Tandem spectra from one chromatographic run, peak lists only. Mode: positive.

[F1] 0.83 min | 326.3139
tall (>30%): 285.279	286.282	303.291. medium (10-30%): 233.215	267.266	304.301. short (<10%): 95.086	109.101	111.080	111.113	125.098	137.135	145.122	153.135	155.135	159.138	167.141	177.154	187.174	191.179	201.191	215.204	226.950	229.223	245.242	249.261	287.279	301.849	305.257.

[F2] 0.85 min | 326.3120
tall (>30%): 285.279	286.281. medium (10-30%): 267.264	287.297	303.286	304.293. short (<10%): 103.075	117.092	137.133	141.167	151.150	159.138	193.202	195.180	211.198	230.215	233.220	244.909	265.256	268.276	285.043	307.969.

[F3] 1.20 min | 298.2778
tall (>30%): 239.237	257.247	275.256. medium (10-30%): 240.236	258.248	259.256. short (<10%): 95.084	96.090	97.104	109.100	123.116	145.119	151.149	165.159	173.160	181.159	185.924	201.188	215.204	237.227	240.277	248.931	252.004	276.259	283.056	289.163.

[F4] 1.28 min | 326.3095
tall (>30%): 285.278	286.282. medium (10-30%): 103.073	167.139	243.232	267.264	268.270	303.290. short (<10%): 109.104	117.093	181.162	201.188	207.232	247.234	249.260	260.964	263.905	265.253	269.282	304.280.

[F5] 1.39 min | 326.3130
tall (>30%): 285.278. medium (10-30%): 109.101	123.116	267.268	286.282	303.286. short (<10%): 103.075	111.087	113.130	125.127	127.148	133.085	134.089	137.134	139.114	151.152	152.962	155.178	159.141	185.161	189.175	198.242	199.201	215.198	229.212	245.062	247.234	249.257	263.905	284.950	285.157	287.289	292.908	304.294	304.898.

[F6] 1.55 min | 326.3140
tall (>30%): 285.276. medium (10-30%): 267.263	286.282	303.289. short (<10%): 103.073	133.082	135.113	150.908	199.170	201.181	201.204	202.183	215.198	245.887	252.854	263.904	287.269	304.288.

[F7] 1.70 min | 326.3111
tall (>30%): 285.278. medium (10-30%): 249.258	267.267	286.281	303.288. short (<10%): 103.076	109.098	111.118	117.087	121.098	137.133	139.110	145.120	151.148	167.144	187.170	191.009	202.195	229.219	233.220	268.265	281.910	285.198	287.288	304.291.

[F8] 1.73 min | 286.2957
tall (>30%): 103.076	109.101	111.082	113.099	117.087	121.099	123.111	125.097	131.107	132.105	134.146	135.114	136.122	139.111	141.127	143.106	145.118	153.126	154.132	156.961	163.149	167.140	173.152	174.907	177.157	181.161	187.169	194.193	199.167	209.192	229.218	243.234	244.269	247.230	247.796	267.258.

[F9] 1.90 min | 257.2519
tall (>30%): 101.058	103.075	135.117	177.149	184.134	219.208. medium (10-30%): 111.079	111.118	122.101	123.118	126.096	139.112	145.121	149.131	155.002	159.134	161.019	163.147	165.902	182.092	187.162	195.203	201.188	215.195	221.216	239.169.

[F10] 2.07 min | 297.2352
tall (>30%): 149.117	257.246. medium (10-30%): 117.090	131.100	150.120	239.238	240.239	275.259. short (<10%): 103.072	123.120	125.131	129.124	130.981	132.114	153.129	159.141	165.125	171.100	186.948	201.178	208.146	211.077	221.227	237.065	237.211	245.218	246.246	254.942	255.917	258.248	283.167.

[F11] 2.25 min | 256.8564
tall (>30%): 97.992	103.075	117.094	128.107	132.111	149.130	159.115	170.087	202.111	213.915	215.084	219.056	236.941.

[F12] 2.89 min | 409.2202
tall (>30%): 247.084	265.095. medium (10-30%): 129.023	131.037	219.085	248.088	363.201. short (<10%): 111.009	113.028	142.987	145.017	148.037	149.048	150.047	157.054	165.046	167.059	175.062	176.077	178.964	185.116	193.074	201.082	206.106	249.084	265.201	266.093	268.045	313.109.

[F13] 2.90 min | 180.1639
tall (>30%): 107.070	154.075	163.132. medium (10-30%): 101.095	119.053	126.044	128.060	145.017	163.027	164.136. short (<10%): 89.059	108.071	129.019	141.068	160.094	169.101	175.064.

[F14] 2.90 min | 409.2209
tall (>30%): 247.083	265.094. medium (10-30%): 131.037	219.089	248.092	363.207. short (<10%): 111.009	113.026	129.022	149.050	157.049	165.048	167.060	175.064	193.072	195.081	211.084	251.093	252.071	265.059	266.094	266.138	267.115	330.129	407.147.

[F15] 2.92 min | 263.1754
tall (>30%): 182.105. short (<10%): 113.025	157.052	175.062	181.034	184.101	219.085	232.038	235.063.

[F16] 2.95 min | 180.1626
tall (>30%): 107.070	154.073	163.133. medium (10-30%): 164.136	175.065. short (<10%): 101.095	102.100	108.075	119.056	128.059	134.976	145.015	150.057	153.070	155.981	167.054	169.103	176.980.

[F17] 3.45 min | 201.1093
tall (>30%): 111.043	129.052	201.112. medium (10-30%): 101.059	106.989. short (<10%): 96.962	97.099	102.062	109.101	112.049	115.995	131.968	137.095	144.002	146.070	147.063	155.081	155.114	155.959	158.009	158.957	159.973	165.085	182.969	183.100.

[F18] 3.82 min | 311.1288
tall (>30%): 105.035	223.079	232.085. medium (10-30%): 160.991	179.000	197.012	214.072	215.022	216.024	224.082	251.061	269.067. short (<10%): 106.035	116.997	180.005	184.107	196.057	200.995	201.085	209.045	211.020	213.969	214.150	216.109	217.087	223.169	225.077	227.091	231.859	233.087	233.108	235.082	265.063	283.077	285.860	309.136.

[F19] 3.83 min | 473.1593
tall (>30%): 279.052	297.062. medium (10-30%): 197.010	215.022	298.068	299.063. short (<10%): 116.999	160.993	178.999	189.093	217.027	217.084	233.047	279.207	280.057	281.053	314.057	315.080	340.072	415.036	428.140	471.085.

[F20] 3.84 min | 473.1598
tall (>30%): 279.052	297.063. medium (10-30%): 179.002	197.011	215.019	298.067. short (<10%): 103.983	160.988	177.086	191.001	220.991	251.059	259.054	280.059	286.802	300.069	309.129	315.070	362.101	391.114	427.138.

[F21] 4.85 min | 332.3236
tall (>30%): 105.032	149.059	158.927	202.843	229.992	241.101	264.092	270.278	272.129	279.934	302.122	313.203.

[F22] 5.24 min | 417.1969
tall (>30%): 119.085. medium (10-30%): 135.080. short (<10%): 91.052	107.087	120.086	129.054	133.068	147.067	159.105	187.062	217.089	227.238	239.929	263.130	265.963	281.137	356.294	358.147	360.113	397.196	415.216.

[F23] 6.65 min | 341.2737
tall (>30%): 99.056	105.033	163.075	255.921	309.213	316.043	339.109.

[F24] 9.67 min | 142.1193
tall (>30%): 98.071	103.955	112.087	131.959. medium (10-30%): 121.969.

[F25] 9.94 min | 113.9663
tall (>30%): 113.964. medium (10-30%): 111.968. short (<10%): 97.933	101.984	108.959	110.015.

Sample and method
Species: Homo sapiens
Mass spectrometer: maXis
Sample: material: skin swab
Data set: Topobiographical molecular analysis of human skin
